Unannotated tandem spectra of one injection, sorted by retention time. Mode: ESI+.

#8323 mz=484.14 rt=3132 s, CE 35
BEGIN PEAKS
219.03 = 6
368.67 = 3
430.98 = 3
465.75 = 6
467.06 = 100
474.90 = 3
END PEAKS

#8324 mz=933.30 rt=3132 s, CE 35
BEGIN PEAKS
315.08 = 29
323.10 = 27
350.63 = 17
366.89 = 100
369.02 = 49
383.46 = 18
434.80 = 39
455.38 = 73
496.92 = 71
516.89 = 62
524.38 = 39
547.23 = 35
554.91 = 18
565.20 = 40
599.41 = 43
641.07 = 38
668.48 = 34
675.14 = 78
699.49 = 43
702.99 = 72
708.23 = 32
717.39 = 24
721.38 = 41
724.24 = 31
725.09 = 27
734.71 = 50
770.53 = 12
771.40 = 35
798.92 = 22
819.64 = 42
831.41 = 43
882.67 = 25
885.13 = 13
896.23 = 61
897.31 = 57
914.80 = 35
END PEAKS

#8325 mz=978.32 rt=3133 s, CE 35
BEGIN PEAKS
469.05 = 15
473.09 = 16
483.40 = 28
672.20 = 21
737.03 = 27
738.07 = 100
754.54 = 7
866.17 = 13
961.29 = 23
END PEAKS

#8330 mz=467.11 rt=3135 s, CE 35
BEGIN PEAKS
179.08 = 5
185.44 = 4
186.08 = 13
213.01 = 8
219.02 = 100
227.08 = 5
228.12 = 5
229.09 = 3
231.06 = 3
261.00 = 63
303.12 = 29
381.15 = 10
405.12 = 4
423.16 = 13
431.10 = 31
433.33 = 2
449.01 = 25
END PEAKS

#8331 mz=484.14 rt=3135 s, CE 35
BEGIN PEAKS
218.97 = 2
448.20 = 2
458.17 = 2
466.85 = 100
474.35 = 2
END PEAKS

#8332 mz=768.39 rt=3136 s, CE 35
BEGIN PEAKS
500.18 = 2
528.12 = 6
552.20 = 4
562.24 = 2
580.32 = 26
647.17 = 4
648.21 = 2
665.30 = 5
675.28 = 15
693.23 = 100
750.40 = 5
END PEAKS

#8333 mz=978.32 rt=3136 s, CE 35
BEGIN PEAKS
369.13 = 17
512.22 = 100
517.27 = 10
536.18 = 27
564.07 = 33
616.12 = 16
636.38 = 64
736.60 = 69
897.77 = 66
978.15 = 16
END PEAKS

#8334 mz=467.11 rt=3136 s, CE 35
BEGIN PEAKS
159.92 = 3
164.02 = 3
178.00 = 2
179.04 = 9
180.07 = 4
180.95 = 3
186.04 = 15
186.93 = 18
205.09 = 3
213.13 = 7
213.95 = 3
218.90 = 72
220.02 = 100
227.26 = 5
228.02 = 4
229.02 = 5
230.06 = 5
231.00 = 2
261.10 = 42
262.07 = 64
303.10 = 15
304.21 = 38
328.15 = 3
364.31 = 3
382.13 = 8
405.46 = 4
406.35 = 6
407.70 = 3
424.15 = 24
432.02 = 58
449.57 = 16
450.18 = 33
459.63 = 2
END PEAKS

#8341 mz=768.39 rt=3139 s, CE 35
BEGIN PEAKS
433.13 = 2
528.20 = 10
552.24 = 4
562.17 = 3
580.24 = 27
647.25 = 4
665.30 = 6
675.26 = 14
693.18 = 100
750.34 = 4
END PEAKS

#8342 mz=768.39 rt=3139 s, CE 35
BEGIN PEAKS
433.22 = 2
528.12 = 9
529.27 = 6
552.24 = 3
562.14 = 3
580.20 = 31
581.18 = 19
598.15 = 3
647.22 = 4
648.18 = 5
665.29 = 6
666.25 = 6
675.25 = 16
676.34 = 12
693.22 = 100
694.25 = 79
750.31 = 4
751.40 = 3
END PEAKS

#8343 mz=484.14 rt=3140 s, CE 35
BEGIN PEAKS
219.15 = 3
466.40 = 18
467.10 = 100
END PEAKS

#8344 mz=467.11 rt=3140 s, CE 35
BEGIN PEAKS
147.05 = 3
172.08 = 6
178.81 = 3
179.93 = 4
185.88 = 12
187.06 = 9
192.03 = 2
192.81 = 2
205.13 = 3
212.92 = 7
219.02 = 75
219.99 = 100
220.95 = 3
228.18 = 6
230.04 = 3
231.01 = 2
231.93 = 6
261.02 = 35
262.05 = 66
303.08 = 6
304.11 = 29
375.11 = 3
381.26 = 3
382.16 = 14
402.10 = 2
406.25 = 3
407.28 = 3
421.17 = 2
424.22 = 16
432.03 = 44
449.48 = 12
450.24 = 41
456.28 = 2
END PEAKS

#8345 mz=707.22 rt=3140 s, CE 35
BEGIN PEAKS
207.08 = 53
208.07 = 6
231.30 = 2
255.11 = 4
273.84 = 2
320.86 = 3
322.22 = 3
332.95 = 3
334.08 = 3
339.13 = 63
340.11 = 49
350.86 = 6
352.11 = 7
369.01 = 88
370.11 = 100
385.29 = 2
398.88 = 3
427.22 = 2
545.29 = 3
545.98 = 3
592.14 = 8
610.33 = 2
632.99 = 2
662.22 = 3
673.12 = 10
676.23 = 3
679.91 = 7
680.98 = 5
END PEAKS

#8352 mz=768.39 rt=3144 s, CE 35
BEGIN PEAKS
433.24 = 3
528.22 = 8
552.28 = 2
562.27 = 3
580.21 = 26
647.22 = 5
665.18 = 5
675.17 = 15
693.25 = 100
750.33 = 4
END PEAKS

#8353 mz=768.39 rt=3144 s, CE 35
BEGIN PEAKS
433.19 = 3
528.11 = 8
529.22 = 5
535.12 = 2
552.19 = 2
562.26 = 3
563.15 = 3
580.20 = 30
581.20 = 19
599.30 = 2
648.23 = 7
665.26 = 3
666.30 = 4
675.21 = 15
676.19 = 11
693.24 = 100
694.23 = 84
750.27 = 4
751.31 = 4
END PEAKS

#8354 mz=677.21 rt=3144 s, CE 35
BEGIN PEAKS
321.04 = 13
339.12 = 100
543.10 = 3
658.21 = 3
659.04 = 3
END PEAKS

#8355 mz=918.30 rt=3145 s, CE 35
BEGIN PEAKS
425.22 = 59
544.95 = 56
683.47 = 41
727.42 = 29
819.90 = 29
863.40 = 16
868.59 = 37
873.71 = 100
881.21 = 47
886.36 = 41
899.37 = 30
900.20 = 23
903.88 = 88
END PEAKS

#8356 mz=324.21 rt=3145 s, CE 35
BEGIN PEAKS
212.02 = 3
268.10 = 100
END PEAKS

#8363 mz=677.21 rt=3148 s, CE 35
BEGIN PEAKS
320.97 = 13
339.11 = 100
658.41 = 4
END PEAKS

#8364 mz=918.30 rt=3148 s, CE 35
BEGIN PEAKS
443.44 = 37
693.70 = 24
737.06 = 37
737.93 = 56
753.51 = 100
881.50 = 26
900.50 = 61
901.50 = 96
END PEAKS

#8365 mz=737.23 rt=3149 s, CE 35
BEGIN PEAKS
207.09 = 11
351.18 = 6
369.05 = 100
575.28 = 9
664.75 = 2
676.23 = 2
698.76 = 3
718.65 = 9
725.67 = 8
728.00 = 6
730.00 = 3
END PEAKS

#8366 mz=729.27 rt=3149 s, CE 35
BEGIN PEAKS
206.94 = 14
219.40 = 14
245.12 = 11
269.41 = 46
342.39 = 15
348.90 = 45
369.48 = 30
392.22 = 17
397.20 = 12
407.25 = 10
423.60 = 27
479.15 = 36
505.26 = 23
506.59 = 50
535.24 = 11
536.61 = 43
537.25 = 53
539.36 = 12
557.67 = 36
593.56 = 59
595.05 = 31
598.16 = 15
607.37 = 88
608.58 = 21
612.24 = 14
669.16 = 52
670.29 = 10
681.52 = 51
682.90 = 17
684.14 = 85
685.23 = 100
690.74 = 29
692.81 = 44
696.25 = 52
710.71 = 34
711.38 = 78
END PEAKS

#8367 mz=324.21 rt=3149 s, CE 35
BEGIN PEAKS
212.13 = 4
268.08 = 100
END PEAKS

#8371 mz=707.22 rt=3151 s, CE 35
BEGIN PEAKS
207.06 = 26
303.04 = 2
321.10 = 7
339.11 = 60
351.07 = 11
369.06 = 100
544.99 = 3
671.03 = 2
END PEAKS

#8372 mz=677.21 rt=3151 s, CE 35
BEGIN PEAKS
321.05 = 11
338.99 = 100
387.22 = 2
515.04 = 3
561.25 = 4
658.78 = 4
END PEAKS

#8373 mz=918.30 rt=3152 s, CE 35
BEGIN PEAKS
390.75 = 16
392.98 = 19
500.23 = 32
568.53 = 20
610.10 = 13
677.40 = 16
704.38 = 36
709.53 = 50
729.30 = 15
738.74 = 42
744.30 = 46
754.58 = 25
756.26 = 82
824.07 = 11
850.06 = 55
856.06 = 12
884.71 = 100
END PEAKS

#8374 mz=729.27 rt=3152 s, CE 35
BEGIN PEAKS
216.05 = 8
339.29 = 11
346.08 = 4
375.99 = 7
388.05 = 7
413.27 = 11
419.08 = 20
452.98 = 22
461.39 = 21
480.95 = 6
505.24 = 7
510.77 = 13
555.37 = 7
565.40 = 11
575.36 = 9
577.27 = 11
610.08 = 13
613.62 = 24
616.07 = 5
637.45 = 6
652.67 = 3
669.29 = 6
685.29 = 8
687.10 = 9
692.67 = 56
697.64 = 13
704.80 = 19
710.59 = 100
711.26 = 19
728.89 = 12
END PEAKS

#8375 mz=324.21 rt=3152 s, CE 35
BEGIN PEAKS
212.16 = 3
268.10 = 100
END PEAKS

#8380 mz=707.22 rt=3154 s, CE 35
BEGIN PEAKS
207.02 = 29
321.08 = 5
339.10 = 54
351.12 = 12
369.10 = 100
544.49 = 3
671.08 = 2
688.64 = 3
689.25 = 2
END PEAKS

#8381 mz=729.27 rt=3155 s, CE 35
BEGIN PEAKS
219.43 = 17
285.19 = 21
336.58 = 10
349.54 = 14
365.40 = 14
367.12 = 7
372.51 = 9
388.13 = 18
412.44 = 21
415.14 = 10
422.45 = 7
451.37 = 13
463.08 = 27
489.27 = 11
497.35 = 9
505.11 = 29
508.25 = 12
534.82 = 19
536.32 = 14
544.46 = 24
549.37 = 7
553.20 = 20
575.45 = 23
585.69 = 20
607.31 = 34
615.00 = 16
615.99 = 10
623.15 = 11
669.06 = 37
692.29 = 37
697.24 = 29
701.78 = 26
711.10 = 100
712.13 = 30
712.80 = 54
714.05 = 21
END PEAKS

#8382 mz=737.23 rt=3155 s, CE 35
BEGIN PEAKS
207.15 = 18
219.00 = 3
287.04 = 2
340.34 = 3
351.10 = 9
368.42 = 8
369.17 = 100
376.18 = 2
420.10 = 3
425.43 = 3
436.38 = 4
547.09 = 2
557.40 = 4
575.06 = 12
681.89 = 2
689.28 = 2
693.53 = 2
700.14 = 4
710.51 = 8
717.67 = 5
718.54 = 15
719.39 = 4
END PEAKS

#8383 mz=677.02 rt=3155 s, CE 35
BEGIN PEAKS
303.05 = 5
321.10 = 10
339.08 = 100
349.47 = 2
376.20 = 3
448.40 = 2
470.19 = 3
492.52 = 2
497.38 = 4
501.06 = 3
546.21 = 4
560.05 = 4
584.63 = 3
613.98 = 3
627.39 = 3
630.46 = 5
633.13 = 3
640.26 = 5
645.14 = 2
658.11 = 27
659.22 = 17
660.23 = 3
END PEAKS

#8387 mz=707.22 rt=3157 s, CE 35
BEGIN PEAKS
207.05 = 32
291.07 = 3
320.95 = 9
339.17 = 64
350.96 = 14
368.49 = 6
369.14 = 100
584.94 = 6
588.73 = 3
611.65 = 5
630.29 = 4
646.65 = 3
652.41 = 2
653.03 = 2
662.70 = 2
669.40 = 3
670.89 = 4
678.68 = 6
688.96 = 3
END PEAKS

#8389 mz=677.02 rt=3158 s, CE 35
BEGIN PEAKS
208.83 = 2
230.93 = 4
233.34 = 3
245.28 = 2
267.19 = 14
292.26 = 2
307.14 = 5
321.03 = 12
339.10 = 100
351.61 = 4
375.30 = 5
437.10 = 7
460.20 = 14
504.04 = 4
528.24 = 8
531.11 = 3
537.42 = 6
543.35 = 6
545.37 = 7
547.28 = 5
561.15 = 3
582.76 = 2
594.48 = 7
635.82 = 12
640.83 = 15
643.34 = 4
649.74 = 14
657.55 = 11
658.31 = 21
659.30 = 16
660.54 = 3
END PEAKS

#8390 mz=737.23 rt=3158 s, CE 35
BEGIN PEAKS
207.15 = 10
219.22 = 3
333.25 = 2
351.04 = 7
356.69 = 2
369.09 = 100
392.28 = 2
488.90 = 2
512.10 = 3
546.22 = 4
550.34 = 3
567.06 = 3
570.26 = 2
575.18 = 2
673.73 = 3
693.30 = 6
701.13 = 3
716.51 = 2
717.28 = 4
718.19 = 3
719.19 = 22
END PEAKS

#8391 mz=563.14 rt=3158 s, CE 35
BEGIN PEAKS
220.90 = 5
246.22 = 2
280.34 = 2
289.09 = 5
310.45 = 3
328.24 = 2
331.22 = 4
342.94 = 5
357.07 = 2
377.10 = 7
380.53 = 5
382.24 = 3
383.17 = 9
400.44 = 3
434.28 = 5
435.97 = 4
453.68 = 3
459.31 = 2
473.22 = 8
474.59 = 4
501.39 = 4
502.42 = 2
519.24 = 41
524.86 = 2
539.67 = 9
540.61 = 7
544.06 = 7
545.21 = 100
548.67 = 9
550.38 = 3
555.21 = 5
END PEAKS

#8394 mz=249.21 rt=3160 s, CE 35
BEGIN PEAKS
100.91 = 7
114.77 = 35
116.88 = 14
172.40 = 10
173.03 = 100
174.96 = 6
189.14 = 2
191.03 = 2
216.78 = 3
221.11 = 4
230.95 = 16
END PEAKS

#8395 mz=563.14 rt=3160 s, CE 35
BEGIN PEAKS
205.10 = 2
239.17 = 3
283.27 = 2
289.03 = 11
341.32 = 7
355.29 = 4
365.18 = 4
381.14 = 2
401.62 = 3
403.21 = 6
439.16 = 4
447.14 = 5
463.26 = 3
464.05 = 2
475.04 = 6
488.73 = 3
491.75 = 3
501.10 = 15
513.46 = 5
519.45 = 20
525.36 = 4
527.11 = 3
530.75 = 4
543.09 = 4
544.18 = 10
545.17 = 100
546.04 = 8
END PEAKS

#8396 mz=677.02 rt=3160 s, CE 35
BEGIN PEAKS
214.88 = 3
254.12 = 7
261.17 = 4
285.38 = 17
288.91 = 6
321.04 = 5
329.37 = 16
335.32 = 4
337.22 = 9
338.87 = 63
356.18 = 6
412.40 = 11
475.17 = 5
481.23 = 7
495.29 = 13
501.42 = 13
511.97 = 18
513.10 = 11
514.29 = 10
516.04 = 13
519.53 = 7
528.46 = 3
535.43 = 13
544.43 = 3
612.26 = 10
624.10 = 17
632.89 = 11
643.32 = 25
654.56 = 8
656.13 = 15
658.16 = 100
659.42 = 61
662.27 = 10
668.40 = 5
END PEAKS

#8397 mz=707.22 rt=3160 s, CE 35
BEGIN PEAKS
207.00 = 16
208.02 = 14
230.04 = 2
238.20 = 3
287.32 = 3
321.02 = 4
339.18 = 51
340.17 = 26
351.04 = 10
352.17 = 14
369.13 = 100
370.23 = 49
383.32 = 4
404.18 = 3
408.38 = 5
485.83 = 2
497.19 = 5
503.48 = 4
510.04 = 5
523.09 = 6
528.21 = 9
590.48 = 5
599.34 = 8
605.44 = 3
609.27 = 3
610.22 = 4
616.21 = 3
626.58 = 6
628.83 = 4
654.25 = 6
658.55 = 2
671.48 = 5
688.06 = 3
690.13 = 29
693.08 = 4
694.32 = 4
END PEAKS

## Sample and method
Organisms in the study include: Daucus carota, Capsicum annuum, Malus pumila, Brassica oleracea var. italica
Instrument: LTQ-FT (Thermo Fisher Scientific)
Sample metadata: organism: Brassica rapa var. pekinensis; tissue: shoot; isolate: KDRI2022_SE62_KP005
Study: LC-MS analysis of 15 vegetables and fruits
